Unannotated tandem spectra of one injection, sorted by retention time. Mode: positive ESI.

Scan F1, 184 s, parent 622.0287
50-100%: 622.0269
5-20%: 540.0061, 267.9366
0-5%: 227.9278, 558.0129, 269.9375, 245.9386, 413.9798, 228.9102, 243.9340, 249.9267, 247.9306, 225.9273, 477.9897, 311.9456, 336.9479, 210.9293, 80.9497, 164.9579, 360.8976, 540.9957, 244.9254, 232.9193, 442.9248, 186.9653, 448.2658, 286.9563, 332.9394, 196.0986, 309.9505, 351.9554, 485.1195, 432.9831, 575.1852, 393.9632, 401.9485

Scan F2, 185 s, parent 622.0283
50-100%: 622.0296
5-20%: 540.0053, 477.9896
0-5%: 541.0160, 228.9110, 393.9692, 227.9255, 455.9925, 353.9466, 532.1927, 185.9466, 267.9402, 245.9434, 502.8881, 221.9320, 368.0007, 405.0894, 291.9452, 558.0070, 415.9742, 539.9569, 619.3647, 373.0264, 229.9267, 311.9583, 536.6522, 342.0415, 334.9532, 395.9727, 475.4760, 155.9784, 220.9096, 273.9368, 442.7779, 233.9083, 207.0337

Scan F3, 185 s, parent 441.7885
50-100%: 441.7857
20-50%: 202.1079, 216.1235
5-20%: 431.2191, 312.9536, 203.0789, 235.0095, 408.9842, 203.1116, 284.1821, 318.9521, 227.1877, 184.1366, 383.1224, 158.9551, 376.9188, 166.1558, 283.8393, 102.0927, 367.2625, 381.2376, 144.9327, 195.0894, 331.2087, 342.8655, 123.1141, 283.9386, 345.9058, 162.0756, 318.0773, 159.0876, 227.0320, 216.0950, 110.0980, 234.0815, 335.0070

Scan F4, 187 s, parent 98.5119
50-100%: 87.0052
20-50%: 96.0109
5-20%: 76.0189, 95.0094

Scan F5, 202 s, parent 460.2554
50-100%: 460.2559
20-50%: 102.0910, 184.1776
5-20%: 81.0736, 367.0889, 221.0842, 279.9576, 322.2292, 133.0600, 192.8782, 157.9473, 226.8668, 260.9507, 276.9188, 350.9592, 314.8926, 268.9117, 345.9082, 357.9577, 123.1179, 241.0700, 207.0352, 307.0154, 358.1339, 439.1035, 167.9492, 323.0311, 456.0123, 124.1179, 298.8582, 318.9780, 206.0533, 355.1789, 299.0551, 363.2650, 402.0512

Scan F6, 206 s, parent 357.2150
50-100%: 250.1526, 357.2148, 202.1084, 216.1311
20-50%: 143.0926
5-20%: 285.9716, 134.9642, 159.0665, 220.0171, 184.1333, 156.1003, 315.0302, 318.1408, 313.9589, 145.0508, 163.0057, 209.1203, 301.1602, 197.1177, 293.9280, 257.2492, 123.1139, 135.9467, 228.1157, 295.1458, 303.2090, 197.0514, 281.0817, 242.1382, 255.9974, 153.0540, 185.1083, 193.9586, 227.0876, 234.9270, 299.9644

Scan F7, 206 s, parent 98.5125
50-100%: 87.0046
20-50%: 96.0092
5-20%: 77.9992, 82.9954, 90.9468, 88.9535
0-5%: 88.0069

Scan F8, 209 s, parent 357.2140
50-100%: 250.1534, 357.2130
20-50%: 216.1220, 123.1153
5-20%: 202.1136, 143.0946, 159.0622, 228.1226, 81.0687, 251.1611, 263.1604, 184.1309, 171.1003, 291.1912, 262.0809, 217.1268
0-5%: 307.2657, 245.1485, 312.0735, 355.3519, 115.0397, 230.9518, 240.1721, 180.1216, 258.0183, 339.0030

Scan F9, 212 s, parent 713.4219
50-100%: 713.4230
20-50%: 216.1223, 159.0646, 255.1572
5-20%: 217.1316, 333.9991, 499.3042, 612.2004, 264.9421, 698.7353, 577.1466, 553.9341, 573.9960, 434.7550, 535.8807, 285.1809, 319.1577, 186.0769, 607.9074, 619.3248, 596.9401, 493.9799, 511.9721, 123.1038, 288.8161, 611.7981, 276.8736, 521.8682, 568.1448, 242.7878, 166.1576, 544.7950, 365.0125, 487.9239, 523.2355, 298.2300

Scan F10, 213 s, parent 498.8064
50-100%: 498.8037
20-50%: 216.1228
5-20%: 392.2373, 156.1041, 169.0224, 327.9509, 209.1062, 407.4635, 430.0850, 241.9569, 372.9566, 223.1380, 285.1848, 358.8856, 391.7643, 202.1131, 340.2285, 344.9518, 152.0729, 208.8653, 84.0237, 211.1010, 377.0521, 321.2000, 371.7322, 379.2346, 497.0506, 295.9059, 367.8989, 172.8055, 177.0415, 256.0981, 260.9892, 333.0346, 225.1246, 434.1108

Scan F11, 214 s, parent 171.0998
50-100%: 171.0988
5-20%: 126.9775, 165.0018, 149.9430, 84.9588, 125.9859, 118.9988, 138.0611, 97.9904, 131.9290, 95.0700, 128.9842, 155.1039, 79.0531

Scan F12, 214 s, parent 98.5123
50-100%: 87.0039
20-50%: 96.0097
5-20%: 86.0062, 83.0111

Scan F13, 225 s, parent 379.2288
50-100%: 272.1691
20-50%: 202.1130, 165.1064, 270.0496, 133.0835, 216.1255, 144.0666
5-20%: 337.2058, 177.1091, 275.1469, 314.8563, 80.9469, 187.8976, 246.1365, 276.9491, 335.0638, 151.0457, 338.0589, 338.2124, 293.9982, 82.9430, 93.0739, 200.1275, 248.0927, 294.9837, 317.2048, 182.9877, 271.2193, 159.0638, 217.1310, 222.9436, 277.8888, 115.1135, 204.9994, 322.9340, 146.1173

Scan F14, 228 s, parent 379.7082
50-100%: 183.1498
20-50%: 156.1367
5-20%: 157.1441, 184.1519

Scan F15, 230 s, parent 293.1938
50-100%: 230.1069, 212.0951, 211.1262, 220.1354
20-50%: 248.1175, 194.0830, 279.7022
5-20%: 202.1257, 203.1094, 205.0731, 214.9720, 293.1958, 192.0691, 156.1436, 275.1848, 233.0663, 241.2009, 216.1372, 166.1650, 193.1913, 221.1381, 212.9964, 243.1073, 157.0507, 241.9580, 251.1211, 258.1680, 277.2141, 257.1003, 231.1117, 210.2106, 266.0825, 251.0773, 280.1830, 228.0381, 140.0337

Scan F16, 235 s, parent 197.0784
50-100%: 197.0789
5-20%: 123.0773, 132.9261, 121.0990, 142.9985, 182.1122, 135.9848, 173.9888, 193.0007, 109.0635, 174.0222, 131.9489, 167.0463, 173.0614, 174.9767, 171.0112, 115.9555, 144.9616, 181.0912
0-5%: 179.1013, 80.9470, 176.9786, 88.9723, 158.0195

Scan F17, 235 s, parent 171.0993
50-100%: 171.1001
20-50%: 132.0057, 156.0633
5-20%: 139.0510, 128.0224, 147.0539, 106.0185, 113.9656, 148.0052, 100.9855, 136.9888, 130.9677, 136.0780, 143.9962, 97.9931, 84.9592, 88.9435, 111.0789, 116.0720, 124.0733, 149.9404

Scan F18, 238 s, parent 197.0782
50-100%: 197.0788
5-20%: 156.9668, 98.9877, 152.9890, 114.9631, 157.0181, 139.0347, 176.1185, 195.1382, 120.0884, 154.9477, 154.1276, 186.0732, 195.0842, 123.0704, 80.9464, 124.9867, 159.0179, 168.0656, 121.0291, 159.9919, 183.1471, 141.1345, 154.9912, 179.0334, 107.0858, 151.0782, 156.9890, 89.9405

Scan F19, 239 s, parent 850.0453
50-100%: 807.9972
20-50%: 809.0034, 381.9563, 850.0328, 227.9264, 83.0217
5-20%: 299.9242, 411.9325, 540.5046, 80.9510, 660.6552, 196.8769, 581.0157, 622.2938, 664.9025, 133.0297, 442.2462, 543.9704, 328.9854, 469.9654, 747.9797, 291.1884, 825.1064, 200.9354, 386.7916, 542.9532, 612.7164, 613.3802, 813.3448, 352.0622, 612.4720, 680.8229, 412.8357, 316.8410, 317.8594, 354.8345

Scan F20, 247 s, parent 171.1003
50-100%: 171.0991
5-20%: 99.0096, 135.9378, 155.1080, 105.0040, 151.9563, 169.0383, 149.9377, 150.0109, 111.0454, 150.9759, 127.0411, 109.0994, 84.9598, 118.9191, 98.9871
0-5%: 131.9290

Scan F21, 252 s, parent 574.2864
50-100%: 574.2934, 216.1243, 159.0651
20-50%: 360.1638, 361.1771
5-20%: 361.8292, 160.9975, 384.9696, 267.9754, 213.0372, 490.8537, 458.9484, 336.8951, 320.1024, 459.0550, 102.0901, 360.1317, 399.7484, 242.8911, 123.1174, 283.0164, 319.1695, 386.1838, 196.9869, 255.0223, 276.9262, 320.2669, 414.9267, 326.8270, 341.2318, 356.9092, 407.9547, 422.9962, 423.1552, 571.3054, 161.0665

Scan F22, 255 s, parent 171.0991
50-100%: 171.1011
5-20%: 148.0624, 149.9371, 134.9830, 157.0643, 155.1093, 128.9858, 138.0345, 119.0007, 113.0599, 134.9428, 159.0861
0-5%: 88.9517, 156.9946, 98.9725, 146.9958, 150.0138, 102.9725, 147.9930, 165.0220, 88.9815, 88.9016

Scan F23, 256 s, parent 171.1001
50-100%: 171.1010
5-20%: 147.0260, 125.0976, 113.0193, 162.0110, 107.0841, 137.0181, 100.9897, 151.9381, 88.9521, 130.0052, 131.0543, 169.0559

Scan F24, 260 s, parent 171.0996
50-100%: 171.1002
20-50%: 146.9962, 128.9884, 165.0080
5-20%: 109.1006, 139.0323, 155.9996, 153.1192, 129.0932, 131.9294, 166.0125, 115.0773, 159.0439, 167.9551, 154.0920, 143.9725, 111.0851, 132.0042, 159.9769, 137.9611
0-5%: 96.9241

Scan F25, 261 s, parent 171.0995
50-100%: 171.1015
5-20%: 151.9645, 98.9849, 84.9598, 112.0265, 100.9910, 115.0165, 128.9875, 159.0123

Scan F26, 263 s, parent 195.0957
50-100%: 138.0560, 171.0223, 152.0693, 179.1085, 95.0492, 189.0412, 172.9769, 154.1249, 172.0719, 150.9988, 134.9933, 136.0874, 150.1085, 150.9616, 177.0535, 122.0683
20-50%: 113.9641, 161.0095, 193.0505

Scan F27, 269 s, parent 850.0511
50-100%: 807.9978
20-50%: 210.0119, 850.0442, 319.9296, 245.9377
5-20%: 693.9966, 247.0686, 388.9831, 498.6639, 548.1147, 404.9016, 543.9653, 366.8080, 137.0116, 260.8896, 335.0137, 264.1313, 330.9240, 526.9227, 614.7648, 300.1023, 415.2430, 654.8419, 167.9392, 810.3558, 256.9986, 844.3719, 225.1510, 315.9428, 750.3986, 609.9024, 624.2990, 625.1183, 184.9427, 655.9936, 176.0702

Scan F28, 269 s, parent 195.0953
50-100%: 163.0350, 135.0466, 179.1092
20-50%: 173.9799, 138.0681, 173.0152, 108.9891, 139.0702, 135.0031, 137.0471, 151.9372, 170.8436, 122.0725, 124.0177, 131.9763, 154.9744, 131.9526, 116.9680, 128.9830, 176.1427, 152.9745
5-20%: 171.0840, 181.0901, 164.0347, 181.1486

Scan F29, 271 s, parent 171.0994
50-100%: 171.0970
5-20%: 160.0562, 165.0070, 109.1030, 137.0519, 151.0059, 82.0246, 86.0109, 109.0624, 113.0195, 85.0671, 149.1304, 143.9783, 130.0148, 156.0049, 149.9410, 116.0474, 131.0336
0-5%: 125.0946, 100.9901, 89.0729

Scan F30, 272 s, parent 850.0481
50-100%: 807.9982
20-50%: 850.0552, 808.9990, 125.0389
5-20%: 381.0295, 153.9870, 675.9833, 557.4608, 211.9206, 277.9556, 458.8596, 360.9315, 437.0412, 655.9575, 317.9293, 199.1075, 499.9209, 232.8977, 431.7784, 301.9178, 230.1456, 369.9733, 413.1337, 449.7277, 648.9174, 657.3147, 696.5593, 242.9769, 322.2030, 768.7762, 210.9927, 700.9211, 185.9479, 579.0024, 202.1109, 466.9190

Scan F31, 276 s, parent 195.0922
50-100%: 195.0917
20-50%: 163.1119, 167.0683, 170.9836, 154.1243, 98.9850, 159.0188, 116.9956, 155.1224, 189.0452, 152.9684, 140.0705, 154.1482, 144.9788

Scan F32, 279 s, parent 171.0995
50-100%: 171.0982
20-50%: 125.0981, 153.0139, 160.0729, 130.0511
5-20%: 163.0890, 128.0273, 86.9770, 127.0330, 97.0635, 110.9714, 157.0673, 150.0160, 148.9451

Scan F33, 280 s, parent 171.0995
50-100%: 171.0995
20-50%: 128.9847, 132.0047
5-20%: 148.0626, 146.0542, 129.9319, 105.0461, 136.9561, 88.9554, 97.0635, 111.0798, 155.9751, 132.9642, 100.9888, 158.9956
0-5%: 84.9569

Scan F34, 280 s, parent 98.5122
50-100%: 87.0055
20-50%: 82.9948, 96.0114
5-20%: 96.0336, 95.0138
0-5%: 87.0444

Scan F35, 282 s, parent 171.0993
50-100%: 171.0990
20-50%: 131.9324
5-20%: 157.0740, 139.0601, 86.9747, 113.0561, 104.0099, 146.9774, 110.1024, 86.9884, 125.1077, 140.1068, 149.9434, 151.0658
0-5%: 100.9915

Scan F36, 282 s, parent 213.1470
50-100%: 213.1479
20-50%: 149.1308, 125.9804
5-20%: 137.0182, 123.0472, 149.9385, 157.0898, 80.9435, 123.0778, 144.0011, 167.9941, 121.1024, 131.9299, 128.9905, 203.9375, 195.1320, 138.1316
0-5%: 135.1150

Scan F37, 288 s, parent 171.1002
50-100%: 171.1003
5-20%: 111.0794, 84.9551, 115.0207, 129.0500, 130.0858, 100.9904
0-5%: 153.0157

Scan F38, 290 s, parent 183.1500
50-100%: 156.1405, 183.1475, 159.9694, 141.9599
20-50%: 167.1447, 84.9614, 97.9677, 162.0641
5-20%: 135.0481, 114.9602, 161.0724, 112.9929, 142.0630, 99.0019, 106.9430, 156.9745, 161.0125, 167.0150, 113.9636, 133.0627, 81.0326, 139.9861, 125.0364, 157.1429, 131.9704, 143.9595, 149.1340, 157.0815, 146.9762, 161.9281, 100.9976, 102.9710, 142.9453, 178.9912, 159.0354

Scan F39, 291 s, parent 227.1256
50-100%: 227.1271
5-20%: 193.7890, 151.1546, 137.0578, 214.1257, 138.9680, 105.9306, 215.0332, 102.0567, 166.9796, 174.9153, 206.9721, 121.0984, 186.0056, 219.0811, 181.9494, 209.1486, 224.1680, 195.0706, 209.1198
0-5%: 210.1574, 193.1197

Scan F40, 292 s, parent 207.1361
50-100%: 207.1352
20-50%: 179.1239, 131.0859
5-20%: 192.0327, 143.0744, 88.0497, 96.0890, 158.9400, 164.0067, 98.9750, 128.0890, 122.0868, 134.0698
0-5%: 102.9680

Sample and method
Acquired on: maXis 4G
Run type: blank
Dataset: Nobel twin study blood plasma
